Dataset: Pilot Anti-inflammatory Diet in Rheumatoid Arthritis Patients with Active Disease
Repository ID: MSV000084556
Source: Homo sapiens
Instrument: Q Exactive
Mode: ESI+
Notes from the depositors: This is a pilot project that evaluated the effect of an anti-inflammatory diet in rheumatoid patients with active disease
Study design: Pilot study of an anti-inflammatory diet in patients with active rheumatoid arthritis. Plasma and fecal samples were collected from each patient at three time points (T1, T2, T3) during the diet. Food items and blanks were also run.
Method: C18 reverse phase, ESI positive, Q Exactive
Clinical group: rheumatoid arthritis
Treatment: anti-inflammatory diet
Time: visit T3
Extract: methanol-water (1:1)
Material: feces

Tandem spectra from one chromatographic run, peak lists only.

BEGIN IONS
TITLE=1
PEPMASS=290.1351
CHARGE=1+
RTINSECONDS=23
70.066 43
72.081 61
74.061 18
81.034 23
84.045 19
84.081 36
86.061 35
86.097 46
87.045 50
98.060 19
99.044 18
110.072 19
114.066 23
116.071 27
129.102 37
143.118 22
144.065 38
146.092 131
172.087 15
173.128 41
175.119 32
190.097 22
200.048 20
200.103 89
212.102 19
230.112 20
272.125 101
290.134 999
END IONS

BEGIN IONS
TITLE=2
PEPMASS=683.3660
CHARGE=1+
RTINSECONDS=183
70.066 36
86.097 33
204.063 229
327.169 58
345.180 111
361.174 999
END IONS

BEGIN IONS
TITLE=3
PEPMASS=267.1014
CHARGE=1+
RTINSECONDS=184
55.055 72
83.086 49
95.050 65
97.066 58
107.050 157
173.060 67
207.082 153
210.068 67
221.096 390
225.091 233
231.137 61
239.106 61
249.091 601
267.097 999
END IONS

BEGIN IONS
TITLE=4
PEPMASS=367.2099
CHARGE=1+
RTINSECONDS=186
55.055 64
60.993 35
72.082 72
83.086 90
84.081 72
86.097 116
96.910 42
106.872 40
126.092 133
180.102 61
335.057 54
363.396 45
367.210 999
END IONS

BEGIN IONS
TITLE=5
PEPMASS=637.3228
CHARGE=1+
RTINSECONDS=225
124.076 51
168.066 57
180.102 999
303.170 204
343.165 43
344.174 44
345.145 53
347.160 259
END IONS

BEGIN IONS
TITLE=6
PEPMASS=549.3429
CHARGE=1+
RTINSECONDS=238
89.950 37
91.922 64
180.103 61
227.155 56
231.818 39
257.164 43
299.176 372
300.183 999
424.258 95
425.267 140
549.345 375
END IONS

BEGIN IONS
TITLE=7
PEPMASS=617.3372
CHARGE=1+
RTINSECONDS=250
54.027 38
57.011 41
91.923 61
140.989 51
148.076 999
152.071 43
166.086 519
180.102 510
190.085 86
202.084 335
273.161 64
281.163 69
283.146 76
291.169 79
299.136 57
301.156 189
313.154 170
315.168 260
327.169 98
344.259 51
492.246 125
542.123 68
617.333 118
END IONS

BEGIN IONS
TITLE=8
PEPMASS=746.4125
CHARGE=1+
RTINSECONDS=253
72.082 33
91.922 34
124.076 41
126.092 41
152.071 58
154.089 38
164.071 45
180.102 999
189.789 37
265.235 33
303.170 234
305.189 34
317.150 48
329.149 242
330.156 160
331.163 165
454.234 147
456.250 146
672.096 36
END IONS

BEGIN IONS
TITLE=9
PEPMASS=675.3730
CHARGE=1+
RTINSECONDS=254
72.081 33
91.921 65
137.151 30
145.142 30
148.073 153
190.084 115
202.084 320
240.098 49
258.110 655
315.168 374
327.169 68
383.195 999
492.244 148
617.326 134
END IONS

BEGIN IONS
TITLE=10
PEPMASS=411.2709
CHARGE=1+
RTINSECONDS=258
58.048 41
95.087 70
118.963 43
122.972 42
185.133 55
351.247 52
411.267 999
END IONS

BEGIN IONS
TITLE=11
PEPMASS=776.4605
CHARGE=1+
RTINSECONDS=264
126.092 30
180.102 999
192.102 39
299.177 42
305.186 55
359.197 260
484.282 279
END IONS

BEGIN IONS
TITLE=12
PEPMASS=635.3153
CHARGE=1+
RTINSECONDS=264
86.096 35
91.920 78
91.925 43
144.865 40
164.047 110
180.102 161
206.050 64
224.060 203
331.139 474
343.140 313
345.145 137
345.740 44
349.143 999
367.154 288
385.144 116
386.889 46
510.227 180
635.317 121
END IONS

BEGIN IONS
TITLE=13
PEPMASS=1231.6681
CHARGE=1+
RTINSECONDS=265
224.061 59
242.070 52
331.134 97
347.130 31
349.144 999
350.147 55
367.154 233
385.144 97
456.216 73
466.231 34
496.362 33
510.224 110
635.306 47
748.551 38
1116.106 32
1209.200 30
END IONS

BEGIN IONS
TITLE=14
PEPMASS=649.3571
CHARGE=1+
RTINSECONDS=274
62.966 44
148.073 382
158.093 62
190.084 238
202.084 999
281.162 103
313.153 257
315.168 700
325.152 153
327.170 277
328.123 73
339.339 62
492.247 205
617.328 296
END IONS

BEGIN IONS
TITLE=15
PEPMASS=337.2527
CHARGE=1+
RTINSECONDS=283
81.071 282
93.070 228
95.086 335
107.086 266
109.102 222
119.085 213
121.101 239
133.102 169
145.101 284
147.117 173
159.117 191
161.133 163
171.117 218
173.133 178
199.149 186
201.164 164
209.132 429
211.148 192
213.164 257
223.148 198
225.164 208
227.143 321
227.179 276
237.164 187
255.176 358
293.226 182
309.257 461
319.242 999
END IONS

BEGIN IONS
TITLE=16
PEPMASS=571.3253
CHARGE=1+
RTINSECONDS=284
142.126 34
146.058 236
184.074 35
202.084 989
257.715 39
262.775 35
276.265 32
281.164 98
290.761 36
293.234 31
313.152 999
325.152 600
350.068 36
427.690 39
446.241 47
460.018 37
571.327 188
END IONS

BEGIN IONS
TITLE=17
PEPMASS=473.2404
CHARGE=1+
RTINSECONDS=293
80.949 999
437.264 171
473.238 103
END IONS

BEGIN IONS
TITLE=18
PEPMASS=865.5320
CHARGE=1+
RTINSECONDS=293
80.905 36
80.949 999
82.946 122
91.921 96
133.166 46
150.109 43
212.013 41
376.871 44
437.264 248
473.242 574
562.671 44
END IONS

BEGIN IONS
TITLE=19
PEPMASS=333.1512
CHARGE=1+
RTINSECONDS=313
71.086 173
79.055 57
81.034 119
81.071 143
91.055 64
91.923 110
93.070 72
95.086 80
99.081 151
107.087 96
123.044 67
133.102 98
219.139 106
224.284 65
315.234 96
329.122 85
331.137 150
333.151 999
END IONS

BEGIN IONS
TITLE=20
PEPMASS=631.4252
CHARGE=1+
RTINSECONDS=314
157.956 51
225.073 47
241.112 305
259.121 93
309.176 65
317.179 199
335.190 999
353.201 270
END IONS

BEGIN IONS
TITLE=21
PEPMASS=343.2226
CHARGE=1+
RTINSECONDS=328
67.055 109
74.061 65
81.070 219
95.016 111
95.086 116
109.102 94
121.102 62
123.011 62
133.916 62
343.223 999
END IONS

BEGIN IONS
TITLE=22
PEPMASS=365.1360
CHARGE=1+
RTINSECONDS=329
57.071 76
85.065 93
91.925 88
153.127 86
193.169 86
211.149 108
233.850 78
290.961 91
347.259 294
365.136 999
END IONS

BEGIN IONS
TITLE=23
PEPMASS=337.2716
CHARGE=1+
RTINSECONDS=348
57.985 26
68.966 26
74.999 29
81.071 29
115.146 27
310.113 29
333.153 44
335.167 216
337.272 999
END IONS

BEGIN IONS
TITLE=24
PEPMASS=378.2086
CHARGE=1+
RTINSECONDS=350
62.946 50
327.277 79
335.168 334
337.182 999
355.192 486
END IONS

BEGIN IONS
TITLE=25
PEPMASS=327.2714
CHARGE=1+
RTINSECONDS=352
67.055 37
69.070 40
74.061 140
75.927 39
77.006 327
83.086 50
91.922 44
95.016 999
125.026 40
202.085 86
327.273 331
END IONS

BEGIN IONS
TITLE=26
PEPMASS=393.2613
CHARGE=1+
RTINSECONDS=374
53.993 50
57.892 51
95.086 111
102.932 60
159.117 179
163.151 72
177.166 75
202.964 65
270.170 78
393.260 999
END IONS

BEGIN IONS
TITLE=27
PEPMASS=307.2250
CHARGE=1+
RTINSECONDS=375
129.860 61
149.024 62
307.225 999
END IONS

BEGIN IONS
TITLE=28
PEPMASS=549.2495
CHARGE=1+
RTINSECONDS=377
68.927 16
91.919 20
141.969 16
174.073 19
228.084 18
292.301 29
325.076 21
420.230 33
421.238 104
433.202 66
447.219 25
461.199 22
493.260 71
521.254 251
549.250 999
END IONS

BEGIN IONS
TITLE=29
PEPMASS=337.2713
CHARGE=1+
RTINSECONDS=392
131.000 40
143.000 50
155.000 30
157.016 45
165.021 30
167.036 52
169.016 54
170.995 84
171.032 53
174.990 190
181.051 42
183.032 49
185.011 122
189.006 369
195.068 33
199.026 64
201.006 49
203.021 141
211.027 52
213.042 30
215.021 30
225.042 123
229.036 49
239.058 70
267.089 107
269.105 53
335.153 63
337.271 999
END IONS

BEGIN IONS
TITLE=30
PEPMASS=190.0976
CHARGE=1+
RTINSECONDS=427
66.034 54
84.044 75
107.061 200
108.055 37
125.071 162
130.024 38
148.087 119
149.023 27
149.070 46
149.081 40
172.086 51
173.081 60
190.096 999
END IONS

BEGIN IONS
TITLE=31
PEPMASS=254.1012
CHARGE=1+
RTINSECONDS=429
55.891 71
151.013 118
152.007 214
164.996 94
172.087 134
195.013 999
213.114 120
237.116 101
254.103 529
END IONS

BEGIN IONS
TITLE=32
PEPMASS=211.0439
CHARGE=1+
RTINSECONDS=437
104.080 33
119.957 266
137.968 79
150.067 61
151.012 161
152.007 999
168.077 274
169.081 227
194.018 49
END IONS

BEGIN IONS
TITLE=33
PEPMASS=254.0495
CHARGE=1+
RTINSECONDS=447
81.870 94
82.066 107
83.079 93
91.920 163
152.007 148
186.000 101
193.861 121
195.012 999
244.094 119
END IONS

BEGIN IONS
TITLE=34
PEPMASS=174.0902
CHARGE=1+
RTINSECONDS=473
52.895 20
65.027 74
91.924 52
92.037 556
106.053 108
111.056 47
116.944 27
133.064 469
147.078 52
174.090 999
END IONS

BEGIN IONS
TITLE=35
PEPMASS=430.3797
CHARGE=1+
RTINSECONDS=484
136.089 67
164.083 431
165.091 999
166.095 71
205.122 115
430.382 840
END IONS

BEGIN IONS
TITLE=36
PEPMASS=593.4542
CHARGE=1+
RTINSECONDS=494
68.945 48
92.002 55
132.913 66
142.938 91
220.847 57
301.213 292
313.214 359
315.230 999
457.362 95
464.720 67
539.695 62
593.450 628
END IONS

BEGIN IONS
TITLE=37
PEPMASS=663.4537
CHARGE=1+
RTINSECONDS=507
56.905 33
57.071 274
57.073 36
62.041 46
91.919 59
91.924 58
92.118 42
219.100 49
256.860 46
327.077 275
383.141 521
439.203 743
495.266 999
551.330 440
607.389 206
END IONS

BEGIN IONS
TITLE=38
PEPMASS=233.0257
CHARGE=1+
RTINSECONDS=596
53.903 53
87.978 563
104.009 999
105.004 150
147.014 282
150.067 189
END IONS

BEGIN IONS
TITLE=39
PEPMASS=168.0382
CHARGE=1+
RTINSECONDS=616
59.020 43
67.971 46
125.083 777
126.079 149
126.086 999
END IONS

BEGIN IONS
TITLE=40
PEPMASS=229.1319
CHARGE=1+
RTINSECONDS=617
147.067 137
147.079 80
187.098 284
188.106 999
END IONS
